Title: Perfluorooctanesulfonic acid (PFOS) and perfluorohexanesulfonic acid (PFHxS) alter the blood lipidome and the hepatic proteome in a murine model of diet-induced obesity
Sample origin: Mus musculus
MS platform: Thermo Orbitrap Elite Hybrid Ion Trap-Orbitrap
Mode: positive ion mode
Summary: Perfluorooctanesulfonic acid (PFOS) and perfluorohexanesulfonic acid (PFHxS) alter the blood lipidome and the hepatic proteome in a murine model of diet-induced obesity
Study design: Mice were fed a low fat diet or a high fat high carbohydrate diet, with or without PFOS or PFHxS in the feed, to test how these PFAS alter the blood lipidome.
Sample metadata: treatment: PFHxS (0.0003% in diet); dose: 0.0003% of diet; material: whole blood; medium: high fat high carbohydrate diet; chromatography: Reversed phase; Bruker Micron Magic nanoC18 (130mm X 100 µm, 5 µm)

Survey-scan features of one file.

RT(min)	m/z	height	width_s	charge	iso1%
0.14	493.030	2.9e4	17	-	-
0.21	431.047	6.4e4	17	-	-
0.21	365.284	4.4e4	17	-	-
0.21	369.188	3.9e4	17	-	-
0.42	413.073	6.0e6	27	1	19
0.42	489.071	3.1e6	19	1	20
0.42	353.070	1.8e6	15	-	-
0.42	565.069	9.2e5	23	1	32
0.42	457.099	5.3e5	27	-	-
0.42	381.101	4.2e5	23	-	-
0.42	399.057	4.1e5	19	-	-
0.42	475.055	3.4e5	15	-	-
0.42	551.018	1.6e5	11	-	-
0.42	350.287	1.6e5	12	-	-
0.42	499.275	1.2e5	12	-	-
0.42	381.280	8.2e4	25	-	-
0.48	503.108	4.1e7	26	1	50
0.48	519.139	2.7e7	26	1	49
0.48	507.101	8.3e5	26	1	23
0.48	523.132	4.4e5	23	-	-
0.48	677.175	1.3e5	11	-	-
0.48	367.086	1.3e5	15	-	-
0.54	536.165	6.3e7	23	1	52
0.54	376.259	2.4e7	22	1	22
0.54	541.120	2.0e7	23	1	47
0.54	415.037	1.6e7	26	1	31
0.54	398.241	1.3e7	22	1	20
0.54	540.158	1.3e6	23	-	-
0.61	393.286	6.7e5	37	-	-
0.61	617.118	4.3e5	45	1	44
0.61	549.074	2.5e5	23	-	-
0.61	483.133	1.6e5	19	-	-
0.66	691.137	1.8e6	30	1	51
0.66	563.089	1.4e6	25	1	37
0.66	427.089	1.3e6	21	1	19
0.66	565.283	8.5e5	64	1	28
0.66	431.068	7.3e5	45	-	-
0.66	639.088	5.5e5	29	-	-
0.66	437.236	5.0e5	34	-	-
0.66	393.209	4.5e5	33	-	-
0.66	525.288	4.4e5	45	-	-
0.66	697.361	3.5e5	45	-	-
0.66	679.155	3.5e5	80	-	-
0.66	547.095	3.2e5	41	-	-
0.66	804.551	3.2e5	95	1	60
0.66	477.000	3.0e5	74	-	-
0.66	527.159	2.9e5	25	-	-
0.66	402.981	2.9e5	62	-	-
0.66	607.115	2.5e5	26	-	-
0.66	543.100	2.4e5	42	-	-
0.66	358.992	2.2e5	23	-	-
0.66	419.030	2.0e5	23	-	-
0.66	714.107	1.9e5	22	-	-
0.66	623.092	1.8e5	25	-	-
0.73	429.089	2.9e7	45	1	28
0.73	351.091	1.4e7	18	1	3
0.73	616.176	2.6e6	52	1	33
0.73	352.090	1.9e6	18	-	-
0.73	400.985	1.4e6	49	-	-
0.73	810.600	9.7e5	98	1	51
0.73	931.203	9.6e5	24	1	81
0.73	490.055	8.3e5	108	-	-
0.73	549.022	7.2e5	108	-	-
0.73	521.257	7.2e5	45	-	-
0.73	609.309	6.9e5	71	-	-
0.73	758.221	6.8e5	98	1	68
0.73	418.995	6.2e5	108	1	37
0.73	531.118	5.9e5	28	-	-
0.73	455.120	5.1e5	27	-	-
0.73	569.314	4.5e5	37	-	-
0.73	720.590	4.4e5	104	1	51
0.73	477.231	4.3e5	45	-	-
0.73	481.262	4.1e5	41	-	-
0.73	695.132	4.0e5	30	-	-
0.73	476.003	3.9e5	108	-	-
0.73	753.613	3.8e5	101	1	47
0.73	577.106	3.6e5	30	-	-
0.73	433.082	3.2e5	71	-	-
0.73	638.109	3.2e5	52	-	-
0.73	359.064	2.8e5	71	-	-
0.73	473.076	2.7e5	33	-	-
0.73	613.340	2.6e5	49	-	-
0.73	787.125	2.5e5	48	-	-
0.73	869.221	2.4e5	48	-	-
0.73	365.106	2.2e5	23	-	-
0.73	639.105	2.1e5	38	-	-
0.73	375.095	2.0e5	28	-	-
0.73	619.134	2.0e5	22	-	-
0.73	806.569	1.9e5	42	-	-
0.73	587.327	1.9e5	29	-	-
0.73	653.103	1.9e5	14	-	-
0.73	473.040	1.9e5	25	-	-
0.79	1077.261	1.1e7	75	1	99
0.79	834.219	8.5e6	88	1	66
0.79	839.174	7.9e6	38	1	69
0.79	1151.280	6.3e6	85	1	104
0.79	929.224	6.1e6	88	1	79
0.79	487.092	4.9e6	24	1	27
0.79	387.193	2.5e6	16	-	-
0.79	409.175	2.4e6	13	-	-
0.79	782.568	2.3e6	101	1	49
0.79	1228.298	2.2e6	88	-	-
0.79	779.209	1.3e6	42	-	-
0.79	447.099	1.2e6	98	-	-
0.79	758.569	5.5e5	104	-	-
0.79	915.171	5.4e5	27	1	64
0.79	653.335	5.3e5	51	-	-
0.79	808.584	4.3e5	101	-	-
0.79	691.173	3.9e5	54	1	64
0.79	788.617	3.8e5	104	-	-
0.79	859.182	3.6e5	42	-	-
0.79	621.114	2.1e5	34	-	-
0.79	910.216	2.1e5	47	-	-
0.79	741.387	2.0e5	41	-	-
0.79	689.178	2.0e5	23	-	-
0.79	491.035	1.9e5	30	-	-
0.79	481.154	1.8e5	29	-	-
0.79	469.139	1.7e5	28	-	-
0.83	713.107	3.9e5	30	-	-
0.83	1091.277	3.1e5	79	1	91
0.83	681.134	2.8e5	34	-	-
0.83	1165.295	1.9e5	37	-	-
0.90	783.166	5.7e6	23	1	59
0.90	778.211	1.0e6	23	-	-
0.90	780.208	1.0e6	30	1	50
0.90	637.108	7.6e5	45	-	-
0.90	449.096	2.8e5	67	-	-
0.94	775.253	5.7e5	91	-	-
0.94	401.984	4.4e5	49	-	-
0.94	874.201	4.2e5	81	-	-
0.94	502.107	3.0e5	62	-	-
0.94	1044.263	2.5e5	49	-	-
0.99	411.094	8.6e7	34	1	36
0.99	425.109	8.0e6	45	1	18
0.99	389.112	2.1e6	17	1	21
0.99	415.087	7.0e5	30	-	-
0.99	373.104	4.0e5	34	-	-
0.99	431.091	3.9e5	41	-	-
0.99	395.120	3.6e5	30	-	-
0.99	623.041	3.2e5	101	-	-
1.04	1022.238	5.7e5	69	-	-
1.04	605.136	4.6e5	42	-	-
1.04	755.153	2.7e5	48	-	-
1.04	651.126	2.1e5	42	-	-
1.11	561.111	6.6e6	15	1	31
1.11	711.127	5.3e5	64	-	-
1.11	776.251	3.9e5	53	-	-
1.11	1264.321	2.2e5	60	-	-
1.18	774.252	8.8e5	84	-	-
1.18	693.170	1.9e5	38	-	-
1.23	1037.269	1.1e7	69	1	96
1.23	1111.288	8.0e6	69	1	108
1.23	1021.237	5.8e5	73	-	-
1.23	1023.237	4.7e5	65	1	55
1.23	948.219	4.0e5	74	-	-
1.23	797.182	3.6e5	33	1	65
1.23	727.161	2.8e5	69	-	-
1.28	1259.325	8.6e5	75	1	116
1.28	893.228	8.2e5	81	-	-
1.28	1301.317	6.6e5	85	1	72
1.28	653.141	4.0e5	90	-	-
1.28	1095.254	3.4e5	60	1	91
1.28	712.127	3.1e5	54	1	72
1.28	639.072	2.7e5	82	-	-
1.28	861.144	1.9e5	36	-	-
1.33	1185.306	4.3e6	71	1	118
1.33	668.176	5.6e5	90	-	-
1.33	875.199	3.7e5	65	-	-
1.33	615.139	2.9e5	39	-	-
1.33	614.180	2.6e5	61	-	-
1.39	485.113	1.2e8	16	1	43
1.39	524.371	2.2e6	63	1	29
1.39	489.105	1.6e6	16	-	-
1.39	563.074	1.4e6	108	-	-
1.39	480.157	1.2e6	16	-	-
1.39	501.108	1.1e6	87	-	-
1.39	475.003	1.1e6	105	-	-
1.39	491.052	5.7e5	104	-	-
1.39	448.098	3.4e5	67	-	-
1.39	402.964	2.1e5	40	-	-
1.39	534.970	2.1e5	61	-	-
1.44	446.120	9.1e6	16	1	5
1.44	463.131	7.2e6	16	1	25
1.44	447.117	6.0e6	16	-	-
1.44	593.157	1.6e6	97	-	-
1.44	653.124	6.3e5	98	-	-
1.44	357.013	2.3e5	69	-	-
1.44	1192.301	2.2e5	26	-	-
1.50	635.129	6.3e6	16	1	43
1.50	889.232	4.8e6	81	1	84
1.50	595.137	1.7e6	34	1	43
1.50	873.200	5.4e5	74	-	-
1.50	669.173	3.7e5	87	-	-
1.54	963.251	5.0e6	77	1	92
1.54	1225.299	2.7e6	91	1	118
1.54	521.118	1.8e6	81	1	31
1.54	667.176	1.1e6	87	-	-
1.54	1006.218	1.0e6	38	1	88
1.54	799.182	9.4e5	74	1	68
1.54	725.163	7.0e5	77	1	55
